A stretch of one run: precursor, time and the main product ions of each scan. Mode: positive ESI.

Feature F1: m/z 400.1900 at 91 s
110.0713	8
138.0526	19
204.0630	14
214.0474	9
235.1199	5
263.1388	7
303.1310	67
364.1774	8
400.1843	100

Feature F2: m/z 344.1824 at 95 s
84.0445	46
84.0809	14
86.0965	63
102.0551	14
110.0712	6
116.0707	30
120.0656	56
120.0807	16
129.0658	12
129.1020	11
132.1020	6
141.1023	6
167.0815	11
185.0921	83
197.1290	29
199.0715	4
201.1235	21
213.0872	100
229.1185	6
229.1551	12
231.0977	12
247.1290	19
326.1705	14
344.1855	56

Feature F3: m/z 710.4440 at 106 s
127.0865	12
155.0815	25
183.1493	5
229.1547	78
286.1758	23
337.2234	4
383.2290	100

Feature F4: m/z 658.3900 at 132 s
86.0966	47
155.0810	7
155.1174	7
181.0966	26
183.1126	9
183.1488	21
199.1066	17
211.1435	10
214.1175	6
217.1337	7
245.1129	100
246.1149	6
252.1328	9
268.1627	8
283.1389	15
294.1785	19
297.1537	22
312.1902	8
351.2010	17
368.2266	8
386.2388	16
396.2213	23
414.2317	6
459.2192	6
460.2247	14
557.2755	69
596.3237	32
640.3083	6

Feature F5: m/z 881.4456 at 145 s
86.0966	27
126.0546	4
166.0534	21
181.0975	24
199.1080	10
201.1236	8
211.1440	9
252.1357	4
265.1221	8
268.1658	17
278.1506	100
279.0331	5
296.1588	29
349.2265	7
351.2063	7
367.2366	10
377.2148	6
391.2341	20
419.2309	8
463.2231	5
496.2778	26
540.3389	6
542.2646	16
560.2728	64
599.3166	33
698.3890	21
835.9845	5
861.9533	5

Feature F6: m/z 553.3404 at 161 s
86.0966	6
126.0552	4
195.1130	4
200.1398	12
228.1347	4
229.1549	61
326.2075	100
440.1994	7

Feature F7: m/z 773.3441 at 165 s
149.0009	3
210.0895	5
232.9152	4
293.8787	3
296.8746	4
354.1799	6
400.1849	4
483.2239	23
511.2156	5
529.2228	4
566.2849	3
626.2814	19
734.2292	4
773.3489	100

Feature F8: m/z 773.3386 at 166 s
171.0920	6
236.0384	6
252.9711	6
394.2532	7
483.2218	22
626.2786	21
773.3494	100

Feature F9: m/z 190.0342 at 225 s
120.0446	23
155.1724	2
163.0213	4
190.0323	100

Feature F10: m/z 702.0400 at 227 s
94.0653	7
102.0373	26
128.0526	21
146.0271	54
172.0429	19
190.0324	34
191.0399	6
219.0596	19
223.0125	22
224.0194	7
247.0904	88
277.9400	5
288.9770	4
289.0092	100
293.0052	14
294.9418	6
300.0021	5
301.0090	12
307.0186	29
320.9993	6
324.0609	6
325.0671	77
333.9895	86
377.9794	21
378.9861	24

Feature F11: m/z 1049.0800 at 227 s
168.0100	7
203.1444	6
215.2077	6
246.0018	12
347.0505	100
400.9689	22
725.0202	37
743.0359	14
759.7905	8
1044.7725	7

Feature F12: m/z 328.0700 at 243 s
82.0650	6
83.0684	2
96.0764	2
100.0215	6
102.0174	6
128.0530	31
129.0565	21
130.0488	32
131.0522	19
146.0268	17
147.0300	10
148.0223	14
149.0262	6
172.0427	30
173.0464	29
174.0382	23
175.0420	22
182.0448	2
190.0325	16
191.0354	37
192.0262	13
193.0314	31
208.0266	6
209.0281	2
226.0148	2
227.0187	2
284.0776	2
328.0666	100

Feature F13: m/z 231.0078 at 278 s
156.0683	50
166.0233	8
193.0341	100
194.0418	33
231.0079	55

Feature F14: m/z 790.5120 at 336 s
76.8918	6
185.1917	6
243.0721	6
245.0584	7
266.9533	7
366.9328	8
393.6641	7
427.4725	6
433.4695	7
447.9915	7
534.3652	12
549.4884	12
597.8079	9
669.5012	8
677.4261	41
694.9619	8
790.5092	100

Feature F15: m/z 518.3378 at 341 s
263.0473	17
319.1093	38
375.1722	100
431.2357	38
487.2960	30
518.3420	11

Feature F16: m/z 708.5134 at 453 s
327.0775	10
383.1410	23
439.2037	59
495.2661	100
551.3290	42
607.3912	45
663.4556	28

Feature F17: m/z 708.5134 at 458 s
327.0764	14
383.1438	24
439.2033	50
495.2667	100
551.3278	70
607.3923	73
663.4553	63

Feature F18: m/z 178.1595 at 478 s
88.0213	1
89.9640	3
90.9476	1
99.9481	1
113.9640	1
115.9795	3
119.0491	1
121.0892	1
131.9743	18
132.0809	1
133.9893	1
135.1047	1
147.9687	1
149.1199	1
149.9850	9
150.9563	1
159.9695	3
172.9531	1
178.1592	100

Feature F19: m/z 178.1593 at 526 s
75.9860	1
78.9113	1
88.0215	5
89.9636	1
90.9473	1
91.0542	4
113.9644	1
119.0491	15
131.9739	7
149.9845	2
159.9684	1
172.0360	1
172.9524	4
178.1590	100

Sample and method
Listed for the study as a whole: Pseudomonas, Bacillus
Acquired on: Q Exactive
Study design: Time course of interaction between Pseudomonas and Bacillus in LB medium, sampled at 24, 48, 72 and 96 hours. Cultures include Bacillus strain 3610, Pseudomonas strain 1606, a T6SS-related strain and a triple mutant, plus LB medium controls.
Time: 72 hours
Study: Pseud Bac timecourse
